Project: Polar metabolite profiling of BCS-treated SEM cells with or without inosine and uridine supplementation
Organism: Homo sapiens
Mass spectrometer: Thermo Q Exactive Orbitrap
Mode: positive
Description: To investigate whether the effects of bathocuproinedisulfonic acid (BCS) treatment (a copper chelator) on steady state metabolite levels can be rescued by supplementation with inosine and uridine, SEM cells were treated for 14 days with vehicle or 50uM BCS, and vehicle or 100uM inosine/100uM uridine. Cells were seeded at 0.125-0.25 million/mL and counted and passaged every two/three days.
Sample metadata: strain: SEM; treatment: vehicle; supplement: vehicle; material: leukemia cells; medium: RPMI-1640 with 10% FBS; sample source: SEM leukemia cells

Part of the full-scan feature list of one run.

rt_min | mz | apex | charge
9.60 | 353.324 | 7.9e4 | -
9.62 | 248.087 | 2.3e5 | -
9.62 | 338.076 | 2.1e5 | -
9.62 | 681.481 | 8.3e4 | -
9.62 | 170.081 | 6.2e4 | -
9.64 | 243.026 | 2.0e5 | -
9.64 | 231.069 | 1.3e5 | -
9.64 | 384.295 | 9.8e4 | -
9.64 | 174.998 | 9.6e4 | -
9.64 | 242.175 | 7.5e4 | -
9.64 | 814.629 | 7.4e4 | -
9.64 | 237.196 | 6.9e4 | -
9.64 | 264.054 | 6.9e4 | -
9.64 | 97.028 | 5.9e4 | -
9.66 | 433.095 | 2.3e5 | -
9.66 | 130.055 | 8.1e4 | -
9.66 | 396.113 | 6.8e4 | -
9.68 | 335.073 | 6.7e5 | -
9.68 | 357.055 | 1.5e5 | -
9.68 | 245.194 | 1.3e5 | -
9.68 | 283.018 | 1.2e5 | -
9.70 | 303.068 | 2.4e5 | -
9.70 | 246.060 | 2.2e5 | -
9.70 | 290.145 | 1.9e5 | -
9.70 | 445.382 | 1.3e5 | -
9.70 | 411.113 | 9.9e4 | -
9.72 | 868.136 | 1.2e5 | -
9.72 | 408.113 | 1.0e5 | -
9.72 | 160.097 | 9.5e4 | -
9.72 | 290.240 | 7.6e4 | -
9.72 | 506.257 | 7.3e4 | -
9.72 | 267.083 | 7.2e4 | -
9.74 | 457.303 | 2.8e5 | -
9.74 | 184.049 | 2.5e5 | -
9.74 | 190.050 | 1.4e5 | -
9.74 | 410.373 | 1.2e5 | -
9.74 | 183.102 | 9.4e4 | -
9.74 | 286.248 | 7.7e4 | -
9.74 | 186.124 | 7.7e4 | -
9.74 | 241.154 | 6.4e4 | -
9.76 | 350.326 | 9.3e4 | -
9.76 | 320.067 | 9.0e4 | -
9.76 | 477.368 | 6.0e4 | -
9.77 | 321.092 | 5.2e5 | -
9.77 | 477.084 | 2.7e5 | 1
9.77 | 312.092 | 2.6e5 | -
9.77 | 339.103 | 1.5e5 | -
9.77 | 304.161 | 1.3e5 | -
9.77 | 280.101 | 9.2e4 | -
9.77 | 182.081 | 7.5e4 | -
9.77 | 155.107 | 7.3e4 | -
9.79 | 447.074 | 2.5e5 | -
9.79 | 431.079 | 1.8e5 | -
9.79 | 422.337 | 1.0e5 | -
9.79 | 708.487 | 9.9e4 | -
9.81 | 319.063 | 7.6e5 | -
9.81 | 223.075 | 4.8e5 | -
9.81 | 234.077 | 3.7e5 | -
9.81 | 262.139 | 1.5e5 | -
9.81 | 390.063 | 1.3e5 | -
9.81 | 335.037 | 9.5e4 | -
9.81 | 189.196 | 8.4e4 | -
9.81 | 405.099 | 7.0e4 | -
9.81 | 811.602 | 7.0e4 | -
9.81 | 266.172 | 6.8e4 | -
9.81 | 212.106 | 6.8e4 | -
9.81 | 414.123 | 6.3e4 | -
9.83 | 421.075 | 1.5e5 | -
9.83 | 247.043 | 9.6e4 | -
9.83 | 170.081 | 6.5e4 | -
9.85 | 244.079 | 5.3e5 | -
9.85 | 347.071 | 2.4e5 | -
9.85 | 387.070 | 1.6e5 | -
9.85 | 373.074 | 1.3e5 | -
9.85 | 389.130 | 1.2e5 | -
9.85 | 146.165 | 1.2e5 | -
9.85 | 361.037 | 1.0e5 | -
9.85 | 403.064 | 7.8e4 | -
9.85 | 161.165 | 6.7e4 | -
9.87 | 214.032 | 3.8e5 | -
9.87 | 329.061 | 1.6e5 | -
9.87 | 263.049 | 1.4e5 | -
9.87 | 391.101 | 1.3e5 | -
9.87 | 333.021 | 1.0e5 | -
9.87 | 105.110 | 9.7e4 | -
9.87 | 315.011 | 6.7e4 | -
9.87 | 192.138 | 6.4e4 | -
9.87 | 405.064 | 5.7e4 | -
9.89 | 230.027 | 3.7e5 | -
9.89 | 299.037 | 3.6e5 | -
9.89 | 369.053 | 2.9e5 | -
9.89 | 245.026 | 2.5e5 | -
9.89 | 462.361 | 2.3e5 | -
9.89 | 184.141 | 2.1e5 | -
9.89 | 263.054 | 2.0e5 | -
9.89 | 118.079 | 9.9e4 | -
9.89 | 383.116 | 8.2e4 | -
9.89 | 598.000 | 8.1e4 | -
9.89 | 384.295 | 7.7e4 | -
9.89 | 482.114 | 7.6e4 | -
9.89 | 215.066 | 6.4e4 | -
9.91 | 289.053 | 7.8e5 | 1
9.91 | 345.042 | 4.8e5 | -
9.91 | 403.084 | 1.9e5 | -
9.91 | 264.047 | 1.7e5 | -
9.91 | 307.026 | 1.1e5 | -
9.91 | 244.066 | 9.0e4 | -
9.93 | 363.032 | 3.2e5 | -
9.93 | 205.082 | 1.7e5 | -
9.93 | 276.155 | 1.3e5 | -
9.93 | 194.066 | 8.7e4 | -
9.93 | 72.044 | 7.9e4 | -
9.93 | 198.097 | 7.7e4 | -
9.93 | 176.139 | 7.0e4 | -
9.93 | 286.248 | 6.9e4 | -
9.93 | 138.091 | 6.8e4 | -
9.93 | 449.337 | 6.0e4 | -
9.95 | 184.082 | 3.9e5 | -
9.95 | 489.085 | 2.5e5 | -
9.95 | 327.032 | 1.4e5 | -
9.95 | 125.071 | 1.1e5 | -
9.95 | 81.045 | 6.1e4 | -
9.97 | 444.379 | 3.9e5 | -
9.97 | 273.036 | 2.5e5 | -
9.97 | 281.026 | 2.2e5 | -
9.97 | 318.081 | 1.6e5 | -
9.97 | 415.084 | 1.4e5 | -
9.97 | 463.070 | 1.2e5 | -
9.97 | 245.076 | 7.5e4 | -
9.97 | 128.107 | 7.1e4 | -
9.97 | 155.045 | 6.7e4 | -
9.99 | 722.508 | 1.2e5 | -
9.99 | 172.116 | 9.9e4 | -
9.99 | 313.029 | 9.7e4 | -
9.99 | 243.061 | 7.5e4 | -
10.01 | 261.071 | 8.7e5 | 1
10.01 | 277.055 | 2.9e5 | -
10.01 | 178.123 | 2.7e5 | -
10.01 | 271.044 | 2.2e5 | -
10.01 | 274.055 | 1.9e5 | -
10.01 | 482.997 | 1.8e5 | -
10.01 | 404.060 | 1.6e5 | -
10.01 | 184.088 | 1.1e5 | -
10.01 | 175.043 | 8.8e4 | -
10.01 | 268.967 | 8.6e4 | -
10.01 | 383.129 | 7.6e4 | -
10.01 | 184.056 | 6.8e4 | -
10.03 | 348.055 | 5.1e5 | -
10.03 | 252.993 | 4.6e5 | -
10.03 | 182.045 | 3.8e5 | -
10.03 | 227.055 | 3.4e5 | -
10.03 | 297.021 | 1.5e5 | -
10.03 | 228.050 | 1.2e5 | -
10.03 | 140.034 | 1.2e5 | -
10.03 | 280.162 | 1.1e5 | -
10.03 | 189.039 | 9.4e4 | -
10.03 | 156.065 | 7.7e4 | -
10.03 | 414.104 | 7.6e4 | -
10.03 | 142.086 | 7.5e4 | -
10.03 | 448.119 | 7.4e4 | -
10.03 | 144.029 | 7.3e4 | -
10.03 | 322.295 | 6.9e4 | -
10.05 | 259.044 | 6.1e5 | -
10.05 | 393.102 | 6.0e5 | -
10.05 | 200.055 | 4.6e5 | -
10.05 | 291.082 | 3.0e5 | -
10.05 | 386.092 | 2.4e5 | -
10.05 | 469.000 | 2.3e5 | -
10.05 | 411.113 | 1.5e5 | -
10.05 | 307.077 | 1.4e5 | -
10.05 | 97.028 | 1.2e5 | -
10.05 | 173.044 | 1.1e5 | -
10.05 | 139.039 | 9.8e4 | -
10.05 | 183.029 | 9.6e4 | -
10.05 | 185.092 | 8.1e4 | -
10.05 | 211.023 | 7.7e4 | -
10.05 | 197.044 | 7.5e4 | -
10.05 | 269.211 | 7.2e4 | -
10.05 | 212.106 | 6.8e4 | -
10.07 | 305.050 | 7.4e5 | 1
10.07 | 249.060 | 3.6e5 | -
10.07 | 201.039 | 2.3e5 | -
10.07 | 361.076 | 1.3e5 | -
10.07 | 334.076 | 1.3e5 | -
10.07 | 424.108 | 9.7e4 | -
10.07 | 171.005 | 9.5e4 | -
10.07 | 480.989 | 9.5e4 | -
10.07 | 367.098 | 9.3e4 | -
10.07 | 292.066 | 9.1e4 | -
10.07 | 229.034 | 8.6e4 | -
10.07 | 169.013 | 8.2e4 | -
10.07 | 157.013 | 8.0e4 | -
10.07 | 137.023 | 7.5e4 | -
10.07 | 358.367 | 7.4e4 | -
10.07 | 160.097 | 6.6e4 | -
10.08 | 365.082 | 8.7e5 | 1
10.08 | 275.039 | 8.3e5 | 1
10.08 | 219.050 | 5.0e5 | -
10.08 | 243.050 | 2.2e5 | -
10.08 | 167.034 | 2.0e5 | -
